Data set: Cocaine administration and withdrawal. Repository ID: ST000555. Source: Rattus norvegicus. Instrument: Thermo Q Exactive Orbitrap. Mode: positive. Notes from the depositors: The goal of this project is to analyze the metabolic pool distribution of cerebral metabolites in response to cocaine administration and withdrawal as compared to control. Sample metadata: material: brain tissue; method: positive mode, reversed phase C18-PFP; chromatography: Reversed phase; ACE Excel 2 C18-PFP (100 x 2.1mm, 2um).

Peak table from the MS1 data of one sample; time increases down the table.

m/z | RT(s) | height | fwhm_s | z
374.3 | 123 | 2.2e5 | 1 | -
358.0 | 124 | 1.5e6 | 2 | 1
714.9 | 124 | 3.0e5 | 2 | 1
316.3 | 124 | 1.6e5 | 2 | 1
386.2 | 124 | 1.5e5 | 2 | -
341.9 | 124 | 1.4e5 | 3 | 1
189.1 | 125 | 2.1e5 | 2 | 1
212.0 | 125 | 1.6e5 | 2 | -
418.9 | 126 | 1.5e5 | 2 | -
438.9 | 126 | 2.6e5 | 2 | -
625.3 | 127 | 3.9e5 | 3 | -
469.4 | 128 | 1.1e6 | 2 | -
375.8 | 128 | 3.1e5 | 2 | -
403.1 | 128 | 1.6e5 | 2 | 1
357.9 | 129 | 1.7e5 | 2 | 1
501.2 | 131 | 1.8e5 | 2 | 1
227.2 | 131 | 2.2e5 | 7 | -
499.1 | 131 | 1.4e5 | 2 | 1
367.1 | 132 | 8.1e5 | 2 | 1
96.0 | 132 | 2.4e5 | 9 | -
210.2 | 133 | 1.6e7 | 1 | 1
419.0 | 133 | 5.6e5 | 1 | 1
405.0 | 133 | 4.3e5 | 1 | 1
404.3 | 133 | 1.6e5 | 1 | -
196.1 | 133 | 1.1e6 | 2 | 1
413.9 | 133 | 4.6e5 | 1 | 1
399.9 | 133 | 2.6e5 | 2 | 1
205.1 | 134 | 3.2e7 | 2 | 1
408.8 | 134 | 2.2e6 | 2 | 1
288.2 | 134 | 2.7e5 | 2 | 1
188.2 | 134 | 2.3e5 | 2 | 1
471.9 | 134 | 2.0e5 | 2 | -
256.1 | 135 | 1.9e5 | 2 | -
316.2 | 138 | 1.7e5 | 2 | 1
612.3 | 138 | 1.5e5 | 3 | 1
459.6 | 139 | 2.9e5 | 3 | -
130.2 | 142 | 3.0e6 | 2 | 1
96.0 | 143 | 2.8e5 | 9 | -
262.1 | 147 | 1.5e5 | 2 | 1
626.1 | 147 | 1.5e5 | 3 | 1
114.2 | 148 | 4.0e5 | 2 | 1
300.1 | 148 | 3.2e5 | 2 | 1
597.1 | 148 | 2.3e5 | 2 | 1
477.2 | 148 | 1.6e5 | 2 | 1
224.1 | 149 | 5.6e5 | 2 | 1
596.1 | 149 | 3.2e5 | 2 | -
241.0 | 149 | 1.8e5 | 2 | 1
194.1 | 149 | 1.6e5 | 2 | -
794.5 | 149 | 1.4e5 | 2 | 1
354.1 | 149 | 2.2e5 | 2 | 1
227.2 | 151 | 3.8e5 | 19 | 1
198.1 | 152 | 2.4e5 | 2 | -
197.1 | 153 | 8.1e5 | 2 | -
598.4 | 153 | 1.5e5 | 2 | -
416.1 | 153 | 3.5e5 | 3 | 1
536.3 | 153 | 1.7e5 | 3 | -
187.0 | 154 | 6.9e5 | 2 | 1
552.7 | 154 | 3.0e5 | 2 | -
361.1 | 154 | 1.4e5 | 2 | -
169.2 | 154 | 8.3e6 | 2 | -
186.0 | 154 | 2.4e6 | 2 | -
170.2 | 154 | 2.1e6 | 2 | 1
336.8 | 154 | 1.3e6 | 2 | 1
359.0 | 154 | 5.2e5 | 2 | -
360.0 | 154 | 2.8e5 | 2 | -
191.1 | 154 | 2.3e5 | 2 | -
446.8 | 154 | 2.0e5 | 3 | -
432.1 | 154 | 1.4e5 | 2 | -
448.7 | 154 | 1.4e5 | 2 | 1
442.4 | 154 | 1.4e5 | 3 | -
168.2 | 155 | 1.6e6 | 2 | -
352.8 | 155 | 5.1e5 | 2 | 1
351.7 | 155 | 2.0e5 | 2 | -
167.3 | 155 | 1.5e5 | 3 | -
261.2 | 155 | 2.3e5 | 2 | 1
185.1 | 156 | 6.9e6 | 2 | -
368.9 | 156 | 3.0e6 | 2 | 1
202.0 | 156 | 1.1e6 | 3 | 1
368.2 | 156 | 8.4e5 | 2 | -
385.6 | 156 | 3.5e5 | 2 | 1
390.9 | 156 | 3.1e5 | 2 | 1
201.3 | 156 | 3.0e5 | 2 | -
207.2 | 156 | 1.6e5 | 2 | -
606.0 | 156 | 1.8e5 | 2 | 1
531.5 | 156 | 1.7e5 | 4 | -
592.2 | 156 | 1.6e5 | 3 | -
401.8 | 157 | 1.9e5 | 3 | 1
566.7 | 158 | 1.9e5 | 4 | -
415.7 | 158 | 2.0e6 | 2 | 1
357.0 | 158 | 1.7e6 | 2 | 1
413.9 | 158 | 3.0e5 | 2 | -
567.1 | 158 | 2.9e5 | 3 | -
830.9 | 158 | 1.6e5 | 2 | 1
235.2 | 160 | 5.6e5 | 2 | 1
344.2 | 160 | 4.7e5 | 2 | 1
627.7 | 161 | 1.8e5 | 3 | 1
195.9 | 161 | 1.4e5 | 7 | -
95.8 | 162 | 2.3e5 | 3 | -
190.1 | 162 | 1.9e5 | 4 | 1
564.0 | 162 | 1.5e5 | 2 | -
302.2 | 162 | 2.6e5 | 2 | 1
267.9 | 162 | 1.4e5 | 2 | 1
251.1 | 163 | 1.6e5 | 2 | 1
597.9 | 163 | 1.4e5 | 1 | -
449.8 | 163 | 2.4e5 | 1 | 1
200.1 | 164 | 4.3e7 | 2 | 1
362.0 | 164 | 3.0e6 | 2 | 1
364.1 | 164 | 1.2e6 | 2 | 1
398.7 | 164 | 1.1e6 | 2 | 1
398.0 | 164 | 2.6e5 | 2 | -
400.7 | 164 | 7.9e5 | 2 | 1
931.5 | 164 | 1.8e5 | 3 | 1
699.0 | 165 | 3.8e5 | 3 | -
559.5 | 165 | 3.8e5 | 2 | 1
874.9 | 165 | 7.5e5 | 3 | -
656.6 | 165 | 4.1e6 | 2 | -
525.5 | 165 | 1.5e6 | 2 | -
874.5 | 165 | 3.5e5 | 2 | -
656.0 | 165 | 3.1e5 | 3 | -
502.8 | 166 | 1.5e5 | 2 | 1
495.7 | 167 | 4.1e5 | 2 | -
660.4 | 167 | 2.0e5 | 3 | 1
166.1 | 167 | 2.9e5 | 8 | -
539.1 | 167 | 4.8e5 | 2 | 1
245.1 | 167 | 2.2e5 | 2 | 1
739.9 | 169 | 8.1e5 | 2 | 1
592.2 | 169 | 6.4e5 | 2 | -
970.0 | 169 | 2.9e5 | 4 | -
655.5 | 169 | 2.3e5 | 3 | -
492.2 | 169 | 5.7e5 | 2 | -
388.2 | 169 | 4.9e5 | 2 | 1
970.5 | 169 | 2.0e5 | 4 | -
652.2 | 169 | 1.8e5 | 2 | -
808.6 | 169 | 1.8e5 | 2 | -
648.1 | 170 | 2.1e5 | 3 | 1
727.4 | 170 | 1.5e5 | 2 | 1
698.2 | 170 | 1.8e5 | 2 | 1
486.4 | 170 | 1.8e5 | 2 | -
95.7 | 170 | 1.6e5 | 7 | -
510.0 | 171 | 6.9e5 | 2 | -
679.6 | 171 | 3.1e5 | 3 | 1
532.7 | 171 | 1.8e5 | 4 | -
339.2 | 171 | 1.4e5 | 2 | -
377.2 | 172 | 4.2e6 | 2 | 1
789.7 | 173 | 1.6e5 | 3 | -
546.8 | 173 | 1.4e5 | 3 | -
506.5 | 174 | 9.4e5 | 3 | -
674.8 | 174 | 4.9e5 | 2 | 1
570.7 | 174 | 2.8e5 | 3 | -
236.0 | 174 | 2.8e5 | 2 | 1
793.2 | 174 | 7.5e5 | 3 | -
634.8 | 174 | 6.0e5 | 2 | -
592.6 | 174 | 4.7e5 | 3 | -
667.1 | 174 | 2.6e5 | 4 | 1
570.8 | 174 | 2.2e5 | 5 | -
500.6 | 174 | 1.4e5 | 2 | 1
973.1 | 174 | 7.8e5 | 2 | 1
811.1 | 174 | 3.8e5 | 3 | -
624.3 | 174 | 2.1e5 | 3 | -
666.9 | 174 | 2.0e5 | 4 | 1
669.6 | 174 | 1.9e5 | 2 | -
468.7 | 174 | 1.6e5 | 2 | -
655.1 | 175 | 1.9e6 | 2 | -
972.5 | 175 | 2.1e5 | 1 | 1
624.9 | 175 | 1.4e5 | 2 | -
818.5 | 176 | 2.8e6 | 2 | -
546.0 | 176 | 5.5e5 | 2 | -
817.8 | 176 | 3.2e5 | 1 | -
567.2 | 176 | 2.4e5 | 3 | -
642.1 | 176 | 4.1e5 | 4 | -
513.8 | 176 | 2.4e5 | 3 | -
755.7 | 176 | 1.6e5 | 2 | 1
244.0 | 176 | 9.6e6 | 2 | 1
246.0 | 176 | 8.9e6 | 2 | 1
855.5 | 176 | 3.3e5 | 2 | 1
488.6 | 176 | 2.5e5 | 2 | 1
486.6 | 176 | 1.4e5 | 2 | 1
441.8 | 177 | 1.5e5 | 1 | -
877.5 | 177 | 6.8e5 | 4 | -
197.1 | 177 | 2.4e5 | 2 | -
440.8 | 177 | 1.7e5 | 2 | -
702.4 | 178 | 1.1e6 | 2 | -
877.3 | 178 | 8.9e5 | 3 | 1
196.0 | 178 | 3.3e5 | 2 | -
585.4 | 178 | 2.4e5 | 2 | -
647.8 | 178 | 1.7e5 | 3 | 1
432.2 | 178 | 4.7e5 | 2 | 1
599.6 | 178 | 3.7e6 | 2 | -
799.0 | 178 | 1.4e6 | 3 | -
479.8 | 178 | 6.4e5 | 2 | -
613.4 | 178 | 2.0e5 | 3 | 1
598.9 | 179 | 2.0e5 | 2 | -
613.7 | 179 | 1.5e5 | 4 | 1
810.5 | 179 | 1.5e5 | 2 | -
612.7 | 179 | 1.4e5 | 3 | -
638.6 | 179 | 9.3e5 | 2 | 1
850.8 | 179 | 2.8e5 | 2 | 1
511.1 | 180 | 3.9e5 | 3 | -
682.4 | 180 | 2.6e5 | 2 | -
632.7 | 180 | 1.5e5 | 2 | 1
682.9 | 180 | 8.5e5 | 2 | -
709.0 | 180 | 5.2e5 | 3 | 1
546.5 | 180 | 3.3e5 | 2 | 1
531.9 | 180 | 2.6e5 | 2 | -
910.2 | 180 | 2.4e5 | 3 | -
600.6 | 180 | 1.8e5 | 2 | -
352.3 | 180 | 1.8e5 | 2 | 1
909.6 | 180 | 1.6e5 | 4 | -
595.4 | 181 | 3.7e5 | 4 | -
589.9 | 181 | 1.4e5 | 2 | -
596.1 | 181 | 3.9e6 | 3 | -
477.0 | 181 | 5.3e5 | 2 | -
708.6 | 181 | 2.7e5 | 2 | -
794.3 | 182 | 1.8e6 | 3 | -
590.2 | 182 | 3.3e5 | 3 | 1
95.9 | 182 | 2.6e5 | 11 | -
786.3 | 182 | 2.6e5 | 3 | -
786.9 | 182 | 1.6e5 | 2 | -
214.1 | 182 | 2.7e5 | 2 | 1
679.4 | 182 | 8.4e5 | 3 | -
558.2 | 182 | 3.6e5 | 2 | -
543.7 | 182 | 2.9e5 | 4 | -
237.1 | 182 | 1.6e5 | 2 | 1
743.8 | 183 | 4.0e5 | 2 | -
905.3 | 183 | 3.1e5 | 2 | 1
754.1 | 183 | 1.7e5 | 4 | 1
754.4 | 183 | 3.1e5 | 2 | -
767.0 | 183 | 2.2e5 | 4 | -
673.4 | 183 | 1.4e5 | 3 | -
767.5 | 184 | 7.3e5 | 2 | 1
713.7 | 184 | 3.1e5 | 2 | -
959.0 | 184 | 3.7e5 | 2 | 1
639.7 | 184 | 2.8e5 | 3 | -
771.0 | 184 | 1.5e6 | 2 | -
617.0 | 184 | 2.6e5 | 2 | -
770.3 | 184 | 1.8e5 | 2 | -
95.5 | 184 | 1.5e5 | 6 | -
736.2 | 185 | 6.0e5 | 3 | -
589.2 | 185 | 3.3e5 | 2 | -
591.7 | 185 | 1.7e5 | 3 | -
476.3 | 186 | 4.1e5 | 2 | 1
651.0 | 186 | 2.2e5 | 2 | -
761.5 | 187 | 1.9e6 | 2 | -
813.6 | 187 | 8.2e5 | 2 | -
609.4 | 187 | 7.7e5 | 2 | -
760.8 | 187 | 3.2e5 | 2 | -
586.2 | 187 | 3.9e5 | 2 | 1
732.6 | 188 | 7.3e5 | 2 | -
376.1 | 188 | 2.9e5 | 2 | 1
976.3 | 188 | 2.6e5 | 2 | 1
160.2 | 188 | 3.7e5 | 2 | 1
267.1 | 188 | 1.0e6 | 2 | 1
139.2 | 188 | 6.8e5 | 2 | 1
811.1 | 188 | 5.0e5 | 3 | -
96.0 | 188 | 3.9e5 | 5 | -
823.9 | 188 | 3.8e5 | 2 | -
239.2 | 188 | 2.3e5 | 2 | 1
798.5 | 188 | 1.4e5 | 2 | 1
234.1 | 189 | 3.3e6 | 2 | 1
217.1 | 189 | 2.2e6 | 2 | 1
758.0 | 189 | 1.4e6 | 3 | -
606.5 | 189 | 9.0e5 | 2 | -
649.3 | 189 | 3.4e5 | 2 | 1
824.5 | 189 | 2.7e5 | 2 | 1
662.5 | 189 | 2.3e5 | 2 | -
454.9 | 189 | 1.5e5 | 2 | 1
757.2 | 189 | 1.4e5 | 3 | -
752.0 | 190 | 2.6e5 | 2 | 1
720.1 | 191 | 1.9e5 | 3 | -
520.3 | 192 | 3.1e5 | 2 | 1
721.9 | 193 | 4.6e5 | 3 | -
902.1 | 193 | 3.5e5 | 3 | -
601.7 | 193 | 2.0e5 | 3 | -
763.1 | 194 | 1.6e5 | 2 | -
719.1 | 195 | 5.2e5 | 2 | -
898.5 | 195 | 5.0e5 | 2 | -
599.4 | 195 | 1.8e5 | 2 | 1
994.9 | 196 | 1.4e5 | 2 | 1
741.2 | 198 | 2.5e5 | 2 | 1
564.3 | 198 | 2.9e5 | 2 | 1
151.2 | 201 | 1.8e6 | 2 | 1
150.2 | 201 | 2.0e5 | 3 | -
608.4 | 203 | 2.0e5 | 2 | 1
313.3 | 203 | 1.4e5 | 2 | -
96.0 | 204 | 2.5e5 | 6 | -
817.1 | 204 | 2.1e5 | 2 | -
470.0 | 207 | 6.0e5 | 2 | 1
453.4 | 207 | 3.9e5 | 2 | 1
247.2 | 207 | 2.5e5 | 2 | 1
475.4 | 207 | 1.7e5 | 2 | 1
263.9 | 207 | 1.4e5 | 2 | 1
871.3 | 207 | 7.7e5 | 2 | -
697.4 | 207 | 4.4e5 | 2 | -
652.4 | 208 | 1.8e5 | 2 | 1
850.2 | 208 | 1.6e5 | 2 | -
130.2 | 208 | 1.5e5 | 2 | -
335.3 | 209 | 2.4e5 | 2 | -
182.2 | 210 | 2.7e6 | 2 | 1
199.0 | 210 | 2.4e6 | 3 | 1
737.6 | 210 | 2.7e5 | 2 | 1
204.2 | 210 | 2.5e5 | 3 | -
383.9 | 210 | 1.7e5 | 2 | 1
181.2 | 210 | 9.5e6 | 2 | -
198.0 | 210 | 8.9e6 | 3 | -
180.3 | 210 | 1.6e6 | 2 | -
360.7 | 210 | 1.1e6 | 2 | 1
203.1 | 210 | 8.0e5 | 2 | -
377.6 | 210 | 6.9e5 | 2 | 1
135.2 | 210 | 3.9e5 | 2 | -
382.9 | 210 | 3.3e5 | 2 | -
596.9 | 210 | 2.5e5 | 2 | 1
595.9 | 210 | 2.2e5 | 2 | -
594.9 | 210 | 2.1e5 | 2 | -
376.5 | 210 | 1.8e5 | 2 | -
594.0 | 210 | 1.6e5 | 3 | -
767.6 | 210 | 1.4e5 | 3 | -
250.0 | 211 | 1.6e5 | 2 | 1
357.3 | 213 | 2.7e5 | 2 | -
389.3 | 214 | 1.7e5 | 2 | -
764.7 | 215 | 6.1e5 | 2 | -
807.1 | 216 | 2.3e5 | 3 | 1
853.1 | 217 | 1.6e5 | 3 | 1
828.9 | 217 | 7.7e5 | 2 | 1
379.3 | 217 | 2.6e5 | 2 | 1
95.8 | 219 | 2.2e5 | 8 | -
401.4 | 221 | 3.6e5 | 2 | -
280.2 | 222 | 2.5e5 | 2 | 1
151.2 | 224 | 1.5e6 | 2 | 1
167.0 | 224 | 6.6e5 | 2 | -
300.0 | 224 | 4.1e5 | 2 | 1
298.2 | 224 | 3.0e5 | 2 | -
168.1 | 224 | 2.1e5 | 3 | -
172.2 | 224 | 1.9e5 | 2 | -
423.3 | 224 | 1.8e5 | 2 | 1
183.0 | 224 | 1.7e5 | 2 | -
150.1 | 224 | 6.2e6 | 2 | -
299.0 | 224 | 8.5e5 | 2 | -
182.0 | 225 | 4.4e5 | 3 | -
901.0 | 226 | 3.6e5 | 2 | -
772.4 | 226 | 1.4e5 | 2 | 1
180.1 | 226 | 6.0e5 | 3 | -
163.2 | 226 | 2.4e5 | 3 | -
446.0 | 227 | 1.4e5 | 3 | 1
445.3 | 227 | 2.7e5 | 2 | -
171.2 | 229 | 2.3e6 | 3 | 1
243.1 | 229 | 3.6e5 | 2 | 1
340.9 | 229 | 2.1e5 | 2 | 1
930.1 | 230 | 3.7e5 | 2 | -
744.3 | 230 | 2.0e5 | 2 | 1
467.4 | 230 | 3.1e5 | 2 | -
929.6 | 230 | 2.0e5 | 2 | -
604.0 | 233 | 6.1e5 | 2 | 1
320.0 | 233 | 4.3e5 | 2 | 1
302.2 | 233 | 4.2e5 | 2 | 1
489.4 | 233 | 3.9e5 | 2 | -
318.1 | 233 | 2.0e5 | 3 | -
602.0 | 233 | 1.6e5 | 2 | -
319.0 | 234 | 8.1e5 | 2 | -
602.9 | 234 | 7.6e5 | 2 | -
301.2 | 234 | 6.2e5 | 2 | -
96.0 | 234 | 2.3e5 | 7 | -
300.3 | 234 | 1.9e5 | 2 | -
625.0 | 234 | 1.6e5 | 2 | -
324.3 | 234 | 1.4e5 | 2 | -
196.0 | 235 | 3.4e5 | 3 | -
511.5 | 236 | 3.3e5 | 2 | 1
212.1 | 237 | 1.5e5 | 2 | -
306.2 | 238 | 1.6e5 | 3 | 1
533.3 | 238 | 2.0e5 | 3 | -
220.0 | 239 | 2.7e5 | 2 | 1
102.2 | 240 | 3.7e5 | 104 | 1
366.3 | 241 | 1.1e6 | 2 | 1
768.3 | 242 | 2.1e5 | 2 | 1
577.4 | 243 | 1.5e5 | 2 | -
599.6 | 245 | 2.7e5 | 2 | 1
95.9 | 245 | 2.4e5 | 5 | -
420.5 | 247 | 1.4e5 | 2 | -
621.5 | 247 | 1.8e5 | 2 | -
212.0 | 247 | 5.9e5 | 2 | -
139.2 | 247 | 3.5e5 | 3 | 1
213.0 | 247 | 2.0e5 | 2 | 1
195.1 | 248 | 2.8e5 | 2 | -
840.9 | 248 | 1.6e5 | 2 | 1
643.5 | 249 | 1.6e5 | 2 | 1
435.2 | 249 | 1.4e5 | 2 | -
426.3 | 250 | 1.5e5 | 3 | 1
449.9 | 250 | 1.7e5 | 2 | -
96.8 | 252 | 2.0e6 | 102 | -
464.5 | 252 | 2.3e5 | 2 | -
939.2 | 253 | 1.6e5 | 2 | 1
933.2 | 253 | 1.4e5 | 4 | 1
479.2 | 253 | 2.1e5 | 2 | 1
932.5 | 254 | 1.8e5 | 3 | -
999.5 | 255 | 2.3e5 | 3 | -
508.5 | 256 | 2.8e5 | 2 | 1
977.8 | 258 | 4.7e5 | 2 | 1
523.2 | 258 | 2.2e5 | 2 | -
917.0 | 258 | 1.5e5 | 3 | -
966.7 | 258 | 6.9e5 | 3 | -
972.2 | 258 | 6.1e5 | 3 | -
